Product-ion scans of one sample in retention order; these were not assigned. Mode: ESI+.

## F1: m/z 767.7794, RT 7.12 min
198.9512 4
228.9613 4
513.0012 4
554.3625 4
685.4407 14
686.4440 4
764.5200 6
765.0120 4
765.2678 5
765.5187 9
765.7681 5
766.0120 4
766.2767 4
767.7782 100

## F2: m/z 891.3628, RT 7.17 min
415.1350 5
782.5401 2
822.2352 2
841.5792 6
841.9156 6
842.2548 8
842.5924 4
842.9214 3
860.5862 2
861.2657 2
888.3632 3
888.6096 2
888.8642 2
891.3623 100

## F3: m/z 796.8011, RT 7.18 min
767.7778 14
782.0443 42
782.2907 66
782.5407 77
782.7942 47
783.0419 24
783.2920 16
793.0458 33
793.2973 71
793.5493 58
793.7990 40
794.0510 21
794.2988 16
796.8008 100

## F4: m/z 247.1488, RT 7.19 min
107.0276 12
124.0563 100
148.0587 26
165.0886 4
189.0922 4

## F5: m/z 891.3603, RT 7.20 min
214.9466 2
415.1357 5
782.5518 2
841.5815 8
841.9156 9
842.2540 11
842.5811 6
842.9327 3
860.9333 2
871.0836 3
888.3562 3
888.8630 2
889.6091 3
891.3609 100

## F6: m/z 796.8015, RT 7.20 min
767.7803 12
768.0284 11
782.0377 37
782.2911 85
782.5421 68
782.7908 42
783.0417 26
793.0457 23
793.3015 55
793.5524 84
793.8028 39
794.0496 20
794.5502 13
796.8029 100

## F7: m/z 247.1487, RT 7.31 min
107.0268 10
124.0565 100
125.0582 7
148.0587 28
165.0883 5

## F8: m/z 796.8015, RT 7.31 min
767.7770 10
768.0363 10
782.0394 50
782.2916 83
782.5423 75
782.7917 46
783.0426 23
793.0496 30
793.2997 63
793.5466 73
793.8016 47
794.0474 27
794.2968 19
796.8033 100

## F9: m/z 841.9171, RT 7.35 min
782.0374 3
782.5436 3
782.7914 2
796.5458 4
796.8036 3
797.0533 3
797.2958 4
797.5545 2
798.0392 2
807.8113 2
822.2345 2
822.5707 5
822.9020 3
841.9164 100

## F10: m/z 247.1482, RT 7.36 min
83.0214 12
107.0255 6
124.0558 100
125.0595 8
148.0584 22
165.0863 4

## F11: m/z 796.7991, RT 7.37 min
768.0302 7
782.0382 52
782.2897 85
782.5397 86
782.7883 44
783.0388 30
783.2960 8
793.0472 32
793.2975 60
793.5455 83
793.7981 43
794.0498 26
794.2938 14
796.7996 100

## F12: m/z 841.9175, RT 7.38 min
782.0422 2
782.2894 2
782.5390 3
796.5468 3
796.8065 5
797.0543 4
797.3030 2
797.5524 3
798.0483 2
822.2300 2
822.5722 4
822.9063 2
823.3128 2
841.9183 100

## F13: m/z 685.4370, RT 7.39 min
104.9588 1
172.9545 1
214.9471 1
215.1215 1
240.9470 1
519.2569 2
620.4451 1
683.4263 1
685.4359 100

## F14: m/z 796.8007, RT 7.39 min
767.7775 11
782.0364 48
782.2907 92
782.5404 100
782.7877 42
783.0393 31
793.0422 40
793.3007 59
793.5482 74
793.7949 48
794.0475 39
794.2927 24
794.5521 10
796.7997 98

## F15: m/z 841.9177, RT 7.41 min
467.3026 2
782.2867 3
782.5445 4
796.5486 2
796.8041 4
797.0516 3
797.3010 4
822.2269 2
822.5721 2
822.9049 2
823.3075 2
823.5597 3
830.0719 2
841.9189 100

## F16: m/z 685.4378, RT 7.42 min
104.9581 1
172.9521 1
176.0443 1
186.9696 1
214.9477 1
230.9170 1
519.2569 1
520.2631 1
665.9402 1
666.2026 1
683.4327 1
685.4369 100

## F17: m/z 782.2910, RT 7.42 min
473.9738 3
701.4340 3
767.5277 11
767.7794 22
768.0315 19
768.2857 13
768.5344 5
778.5380 3
779.0402 4
779.5274 3
779.7838 4
779.9236 3
780.5322 5
782.2901 100

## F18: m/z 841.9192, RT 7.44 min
767.7827 2
782.0339 3
782.2938 3
782.5410 4
782.7929 3
796.5533 2
796.8007 5
797.0496 4
797.3057 3
822.2334 3
822.5746 3
823.5604 2
823.8088 2
841.9205 100

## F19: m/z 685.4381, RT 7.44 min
104.9584 1
172.9567 1
176.0405 1
184.8647 1
186.9745 2
214.9459 1
228.9661 1
303.1377 1
355.0620 1
519.2581 1
685.4372 100

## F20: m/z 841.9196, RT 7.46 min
782.0435 3
782.2884 4
782.5411 3
782.7933 3
796.5509 2
796.8035 5
797.0507 4
797.3073 3
822.5706 3
823.3035 2
823.5623 2
829.8217 2
838.3267 2
841.9180 100

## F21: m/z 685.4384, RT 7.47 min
104.9583 1
172.9544 1
176.0394 1
184.8621 1
210.0306 1
214.9476 1
240.9491 1
519.2562 1
520.2644 1
683.4365 1
685.4374 100

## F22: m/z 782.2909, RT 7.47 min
467.3042 4
473.9751 2
767.5300 11
767.7771 21
768.0327 17
768.2816 12
768.5278 7
779.5343 3
779.7784 5
779.9253 3
780.0240 4
780.1168 3
780.5292 3
782.2901 100

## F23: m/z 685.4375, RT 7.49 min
104.9614 1
172.9525 1
214.9467 1
228.9672 1
230.0933 1
254.9720 1
519.2568 1
520.2532 1
553.4509 1
665.9556 1
666.7113 1
682.3944 1
683.5506 1
685.4367 100

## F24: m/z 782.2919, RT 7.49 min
525.3516 2
765.5126 3
767.5267 10
767.7764 19
768.0291 19
768.2812 11
768.5300 5
768.7809 3
779.5263 4
779.7183 3
779.7736 3
779.9217 3
780.2758 3
782.2888 100

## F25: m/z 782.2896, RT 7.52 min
473.9770 3
765.5120 3
767.5277 9
767.7784 16
768.0303 18
768.2786 13
768.5311 7
779.0331 3
779.5198 5
779.7750 5
780.0354 3
780.1226 5
780.5208 3
782.2881 100

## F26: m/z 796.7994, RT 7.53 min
768.0301 7
782.0403 62
782.2887 86
782.5401 73
782.7907 51
783.0408 27
783.2912 14
793.0414 25
793.2939 64
793.5457 74
793.7976 46
794.0464 21
794.2935 11
796.7993 100

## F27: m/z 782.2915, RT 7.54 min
467.3052 3
641.4280 3
767.5308 12
767.7801 22
768.0319 20
768.2813 10
768.5339 5
768.7753 3
779.0313 3
779.5165 4
779.7772 4
780.0301 2
780.3198 3
782.2908 100

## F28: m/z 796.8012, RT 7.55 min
767.7791 11
782.0388 58
782.2920 94
782.5401 87
782.7935 53
783.0407 29
793.0461 33
793.2987 77
793.5480 76
793.7997 55
794.0446 25
794.2938 10
794.5417 8
796.8024 100

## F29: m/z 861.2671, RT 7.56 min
782.2908 8
782.5452 6
782.7925 6
797.0522 7
797.2991 6
840.8285 8
841.5844 64
841.9169 75
842.2504 47
842.5853 29
842.9213 16
844.3347 6
844.5791 6
861.2659 100

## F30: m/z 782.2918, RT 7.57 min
438.2799 3
583.3892 2
761.5236 3
765.2613 3
767.5308 11
767.7798 17
768.0330 20
768.2789 10
768.5353 6
779.5246 6
779.7814 4
779.9241 3
780.0272 4
782.2904 100

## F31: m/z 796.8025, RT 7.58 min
782.0385 48
782.2953 83
782.5422 85
782.7927 52
783.0485 20
783.2935 8
793.0463 38
793.2972 74
793.5485 75
793.8003 52
794.0456 22
794.2959 13
794.5482 9
796.8036 100

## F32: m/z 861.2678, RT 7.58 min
782.2922 7
782.7909 7
840.8345 8
841.0794 6
841.5841 68
841.9207 90
842.2546 55
842.5876 30
842.9205 13
843.2592 6
844.3292 6
857.5953 7
859.5831 9
861.2679 100

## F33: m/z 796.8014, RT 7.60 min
782.0396 46
782.2920 79
782.5396 72
782.7939 57
783.0409 27
783.2921 10
793.0469 28
793.2952 56
793.5466 56
793.7988 39
794.0505 27
794.2983 10
794.5407 9
796.7994 100

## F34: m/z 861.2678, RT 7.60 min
840.8333 7
841.0771 7
841.3316 7
841.5845 64
841.9178 79
842.2511 50
842.5870 24
842.9226 12
844.3348 6
844.5779 9
857.5990 6
858.8376 6
859.5851 6
861.2667 100

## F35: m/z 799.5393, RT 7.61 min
767.7797 11
768.0352 13
782.0400 47
782.2906 79
782.5411 66
782.7933 43
783.0422 26
783.2961 13
796.5489 50
796.8016 95
797.0537 100
797.3038 56
797.5505 41
797.7999 23

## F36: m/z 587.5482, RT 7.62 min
104.9600 2
128.9222 1
172.9545 1
176.0406 1
184.8643 1
186.9759 1
210.0296 1
214.9472 2
519.2588 18
520.2610 5
521.2644 2
585.4424 1
585.4797 1
587.5465 100

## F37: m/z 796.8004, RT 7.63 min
782.0430 44
782.2901 68
782.5420 80
782.7936 42
783.0433 29
783.2917 10
793.0460 17
793.2979 60
793.5481 64
793.7995 42
794.0497 19
794.2977 12
794.5453 8
796.8005 100

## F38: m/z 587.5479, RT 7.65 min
104.9581 1
132.9559 1
166.9815 1
172.9533 2
176.0412 2
184.8693 1
186.9700 1
196.9707 1
230.9141 2
519.2593 23
520.2579 8
521.2670 1
584.2787 1
587.5482 100

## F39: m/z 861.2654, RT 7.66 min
782.2912 6
782.5372 5
782.7880 5
823.5582 5
841.0850 6
841.3342 7
841.5822 60
841.9189 75
842.2527 50
842.5872 24
842.9237 13
858.8368 5
859.5900 5
861.2657 100

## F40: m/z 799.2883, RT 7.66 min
767.7802 14
768.0279 9
768.2776 6
782.0390 49
782.2907 84
782.5405 59
782.7925 39
783.0425 23
783.2918 14
796.5488 62
796.8015 100
797.0511 91
797.3038 55
797.5500 36

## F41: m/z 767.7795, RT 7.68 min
102.0948 9
254.9661 5
583.4011 5
612.4092 4
685.4362 18
686.4454 8
754.5092 4
764.5244 11
765.0166 11
765.2609 6
765.5220 7
765.7622 7
766.0112 5
767.7797 100

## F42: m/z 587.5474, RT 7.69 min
90.9417 2
104.9573 4
134.9724 1
172.9535 2
176.0415 2
186.9736 3
214.9459 1
240.9467 1
254.9646 2
519.2583 25
520.2598 9
521.2656 1
585.5239 3
587.5464 100

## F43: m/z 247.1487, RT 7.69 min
83.0220 5
86.0598 5
107.0256 12
124.0560 100
125.0583 10
148.0573 26
149.0648 8
165.0891 8
166.9834 5

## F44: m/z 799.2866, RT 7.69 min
647.3632 6
767.7771 9
782.0389 46
782.2903 64
782.5416 62
782.7888 43
783.0427 24
783.2966 10
783.5424 7
796.5468 59
796.8008 100
797.0507 90
797.3018 65
797.5499 38

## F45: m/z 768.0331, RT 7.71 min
102.0940 5
240.9497 6
685.4387 27
686.4485 8
750.2535 6
750.5100 6
754.2556 5
764.5236 5
765.0162 12
765.1143 5
765.2673 9
765.5179 12
765.7738 6
768.0307 100

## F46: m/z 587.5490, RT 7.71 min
104.9586 7
158.9349 2
172.9551 3
175.0084 2
176.0438 4
186.9714 4
209.9228 2
254.9655 2
519.2577 35
520.2618 7
521.2623 2
584.3790 1
585.4831 2
587.5500 100

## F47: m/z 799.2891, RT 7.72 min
647.3664 13
767.7803 9
768.2877 7
782.0399 43
782.2909 71
782.5411 67
782.7930 44
783.0428 26
783.2955 10
796.5499 56
796.8026 99
797.0520 100
797.3032 62
797.5511 44

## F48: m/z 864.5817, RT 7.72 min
782.2939 6
782.5412 6
841.5850 51
841.9213 67
842.2549 51
842.5889 28
842.9252 14
860.5974 6
860.9323 62
861.2673 100
861.6021 73
861.9377 36
862.2686 19
862.6068 7

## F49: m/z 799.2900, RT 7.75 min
647.3679 8
767.7820 9
768.0342 9
782.0397 45
782.2917 71
782.5410 65
782.7946 41
783.0427 20
783.2853 8
796.5523 65
796.8027 100
797.0538 90
797.3028 65
797.5495 41

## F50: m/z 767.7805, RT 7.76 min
102.0941 11
228.9631 7
254.9667 4
496.3253 4
554.3714 4
641.9359 6
685.4396 16
686.4402 6
764.7695 6
765.0168 8
765.2655 9
765.4181 4
765.5116 8
767.7820 100

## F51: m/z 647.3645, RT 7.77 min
104.9588 2
158.9377 2
172.9558 3
176.0403 3
184.8675 2
186.9721 2
214.9480 2
240.9522 2
244.1095 2
254.9655 1
608.4170 4
645.4864 4
645.5519 1
647.3636 100

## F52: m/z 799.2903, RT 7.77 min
647.3616 8
767.7780 5
768.0274 9
782.0392 36
782.2918 71
782.5422 59
782.7936 40
783.0435 20
783.2937 10
796.5467 56
796.8008 100
797.0527 93
797.3030 57
797.5501 40

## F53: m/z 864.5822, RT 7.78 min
782.2922 5
818.8100 6
841.5829 50
841.9171 63
842.2532 41
842.5901 25
842.9196 8
860.5894 7
860.9313 64
861.2667 100
861.5989 81
861.9336 43
862.2667 20
862.6061 9

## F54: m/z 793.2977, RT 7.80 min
254.9626 8
647.3650 12
757.5171 7
782.0396 37
782.2917 43
782.5415 29
782.7940 19
790.5286 15
790.7798 17
791.0334 14
791.2770 10
791.3247 8
791.5305 10
793.2966 100

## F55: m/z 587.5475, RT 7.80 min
90.9400 3
104.9583 2
132.9542 2
172.9530 6
175.0076 2
176.0414 4
186.9725 4
254.9649 2
519.2576 39
520.2602 10
521.2638 2
585.5218 2
587.5486 100

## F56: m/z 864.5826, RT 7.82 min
782.2913 6
841.5837 41
841.9191 56
842.2534 40
842.5844 22
842.9213 11
844.5773 6
860.5922 9
860.9312 69
861.2658 100
861.6016 76
861.9372 42
862.2706 20
862.5987 11

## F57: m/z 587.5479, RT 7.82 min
104.9583 4
176.0405 6
186.9709 4
205.0575 2
209.9246 2
231.0428 2
240.9485 3
289.1599 3
519.2593 42
520.2616 21
521.2641 5
584.3788 2
585.4429 2
587.5468 100

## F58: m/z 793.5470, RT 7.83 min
641.9436 9
757.5245 10
782.0364 46
782.2932 68
782.5413 43
782.7924 14
790.0400 14
790.2930 10
790.5367 11
790.7845 27
791.0283 15
791.2916 11
791.5274 10
793.5477 100

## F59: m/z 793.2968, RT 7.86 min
409.2633 8
782.0394 27
782.2919 41
782.5431 34
782.7897 7
789.5327 10
790.0400 8
790.5330 18
790.7819 16
791.0303 26
791.2892 14
791.5347 15
791.7764 8
793.2951 100

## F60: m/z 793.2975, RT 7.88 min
758.0111 8
775.7732 10
782.0402 21
782.2897 30
782.5404 21
782.7957 16
783.0397 12
789.5385 11
790.5353 15
790.7839 14
791.0308 17
791.2901 8
791.5286 12
793.2947 100

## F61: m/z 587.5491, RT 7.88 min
104.9580 4
158.9396 2
172.9551 4
176.0401 4
184.8659 4
186.9718 5
214.9488 3
254.9651 2
519.2581 51
520.2626 13
521.2737 4
585.4471 5
585.5291 4
587.5472 100

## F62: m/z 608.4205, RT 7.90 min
90.9399 3
104.9583 5
128.9236 2
162.0229 2
172.9547 5
176.0400 4
176.9879 3
186.9722 4
197.0558 2
254.9672 2
323.1427 3
605.4747 2
606.4314 2
608.4200 100

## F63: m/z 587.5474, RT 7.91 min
104.9584 5
123.0109 2
172.9551 4
184.8650 2
186.9755 3
189.0256 2
254.9657 2
418.2415 2
514.4572 2
519.2566 39
520.2591 16
585.4486 8
585.5255 2
587.5470 100

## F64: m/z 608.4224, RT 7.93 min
104.9581 3
172.9555 5
175.0132 2
176.0412 5
186.9714 2
203.0084 2
228.9647 2
240.9488 6
254.9671 7
283.2499 3
605.4316 2
606.3254 2
606.4229 2
608.4216 100

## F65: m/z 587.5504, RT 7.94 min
104.9623 5
158.9378 2
166.9854 2
172.9552 5
176.0412 3
186.9721 4
474.3045 3
519.2599 46
520.2604 15
521.2635 2
585.3077 2
585.4460 8
585.5304 4
587.5472 100

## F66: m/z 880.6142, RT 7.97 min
782.2902 9
782.5406 9
841.5873 9
860.5947 11
860.9335 49
861.2712 59
861.6033 40
861.9348 24
862.2728 11
877.3545 15
877.6030 16
877.8510 15
878.1060 12
880.6150 100

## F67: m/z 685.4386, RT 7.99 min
172.9567 1
186.9713 1
228.9646 1
254.9661 1
268.9818 1
519.2592 1
683.4376 1
685.4385 100

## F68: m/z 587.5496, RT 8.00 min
90.9419 3
104.9586 6
172.9544 6
176.0403 4
186.9705 6
214.9449 3
240.9481 4
332.1680 2
519.2570 49
520.2609 22
521.2594 5
585.4491 16
585.5345 5
587.5483 100

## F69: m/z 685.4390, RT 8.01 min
104.9592 1
172.9527 1
214.9481 1
519.2577 1
685.4376 100

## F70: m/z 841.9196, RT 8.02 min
767.7835 3
782.0428 8
782.2889 12
782.5426 8
782.7886 5
796.5516 9
796.8013 13
797.0571 10
797.3016 9
797.5427 5
829.8237 3
838.3200 4
839.5577 3
841.9191 100

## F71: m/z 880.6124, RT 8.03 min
782.2922 10
841.5800 11
860.5877 9
860.9301 64
861.2639 60
861.5996 49
861.9290 21
862.2714 13
876.6081 12
877.3574 16
877.6011 19
877.8600 11
878.1083 9
880.6152 100

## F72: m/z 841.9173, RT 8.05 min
767.7787 4
782.0417 6
782.2926 10
782.5414 10
782.7941 7
783.0446 4
796.5496 7
796.7997 18
797.0527 12
797.3007 8
797.5637 6
838.3124 4
838.5659 4
841.9173 100

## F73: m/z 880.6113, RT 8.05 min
782.5456 11
840.5820 9
860.5941 10
860.9323 70
861.2652 77
861.5988 63
861.9292 27
876.6141 9
876.9484 8
877.3530 10
877.6010 19
877.8574 11
878.0985 9
880.6125 100

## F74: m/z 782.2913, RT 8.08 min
473.9772 2
767.5238 6
767.7820 7
768.0289 8
768.2841 4
768.5262 2
779.5223 5
779.7306 2
779.7755 5
779.9265 3
780.0258 6
780.2796 3
780.5277 3
782.2906 100

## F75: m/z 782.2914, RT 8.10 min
473.9745 2
583.3946 3
641.4308 2
699.4788 2
767.5283 5
767.7792 8
768.0307 7
768.2823 5
779.5297 4
779.7785 3
780.0266 4
780.2771 2
780.5284 3
782.2898 100

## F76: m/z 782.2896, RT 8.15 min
415.9345 2
454.9590 2
496.3235 2
554.3668 2
699.4771 2
767.5291 5
767.7772 7
768.0308 7
768.2808 6
779.5286 3
779.7772 4
780.0217 6
780.2789 2
782.2881 100

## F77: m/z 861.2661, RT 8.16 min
782.2874 4
782.5444 4
782.7968 4
796.7966 4
840.8292 4
841.3275 3
841.5817 13
841.9138 13
842.2538 9
842.5853 5
844.3292 4
858.8439 3
859.0937 5
861.2646 100

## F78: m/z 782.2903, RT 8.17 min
409.2591 2
438.2826 2
474.3088 2
767.5269 4
767.7791 6
768.0302 5
768.2851 3
768.5284 2
779.5256 6
779.7758 4
780.0229 3
780.2847 2
780.5291 2
782.2892 100

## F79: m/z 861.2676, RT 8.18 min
782.0356 3
782.2900 6
782.5362 4
782.7964 3
819.3163 3
841.0806 4
841.5801 8
841.9178 10
842.2529 9
842.5875 4
844.5831 4
858.8402 4
859.3495 3
861.2649 100

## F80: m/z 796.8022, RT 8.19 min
782.0395 45
782.2897 82
782.5414 78
782.7925 49
783.0422 26
783.2916 13
793.0473 26
793.2979 55
793.5471 67
793.7980 42
794.0482 20
794.3007 13
794.7867 8
796.8013 100

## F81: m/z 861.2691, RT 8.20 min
782.2938 5
782.5411 4
782.7986 3
797.0511 3
840.8309 4
841.0817 4
841.5820 7
841.9203 9
842.2538 4
844.3432 4
859.0972 4
859.3523 4
859.5852 3
861.2675 100

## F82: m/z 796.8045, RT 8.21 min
782.0430 41
782.2922 73
782.5446 77
782.7950 52
783.0450 29
783.2963 9
793.0479 22
793.2999 56
793.5500 52
793.8010 41
794.0494 19
794.2971 13
794.5515 7
796.8044 100

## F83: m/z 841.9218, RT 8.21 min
782.0432 17
782.2941 29
782.5421 14
782.7929 13
783.0436 8
793.3043 8
796.5544 20
796.8085 29
797.0522 25
797.3079 22
797.5607 9
838.3152 10
839.5627 9
841.9218 100

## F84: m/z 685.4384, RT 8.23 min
685.4380 100

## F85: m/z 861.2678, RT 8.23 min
782.2897 3
782.5411 5
796.8021 4
840.8285 3
841.0846 4
841.3319 3
841.5829 5
841.9205 6
842.2526 3
844.0830 2
858.8430 3
859.0922 4
859.3480 3
861.2671 100

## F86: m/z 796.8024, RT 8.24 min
782.0414 37
782.2911 76
782.5416 60
782.7926 46
783.0443 17
783.2894 9
793.0467 17
793.2991 51
793.5493 51
793.8005 28
794.0474 17
794.3015 17
794.5400 9
796.8030 100

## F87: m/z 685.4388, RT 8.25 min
685.4379 100

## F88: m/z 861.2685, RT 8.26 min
782.2965 4
782.5416 4
782.7947 4
796.8043 4
840.8286 4
841.0804 4
841.3323 3
841.5811 5
841.9229 7
842.2484 5
842.5923 3
844.5850 3
858.8408 3
861.2661 100

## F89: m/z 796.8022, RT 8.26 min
782.0394 50
782.2921 64
782.5417 71
782.7919 51
783.0461 23
783.2922 11
793.0471 19
793.2969 50
793.5483 50
793.7992 34
794.0498 19
794.2939 8
794.5369 7
796.8033 100

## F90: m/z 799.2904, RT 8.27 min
782.0413 37
782.2913 66
782.5432 54
782.7907 41
783.0425 22
783.2942 11
783.5419 3
796.0414 3
796.2985 6
796.5534 56
796.8017 90
797.0527 100
797.3011 53
797.5525 32

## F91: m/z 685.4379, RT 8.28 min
685.4376 100

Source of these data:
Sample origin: Paenibacillus
Acquired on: impact HD
Material: bacterial culture extract
Time: 48 h
Medium: BHI
Treatment: coffee extract
Dataset: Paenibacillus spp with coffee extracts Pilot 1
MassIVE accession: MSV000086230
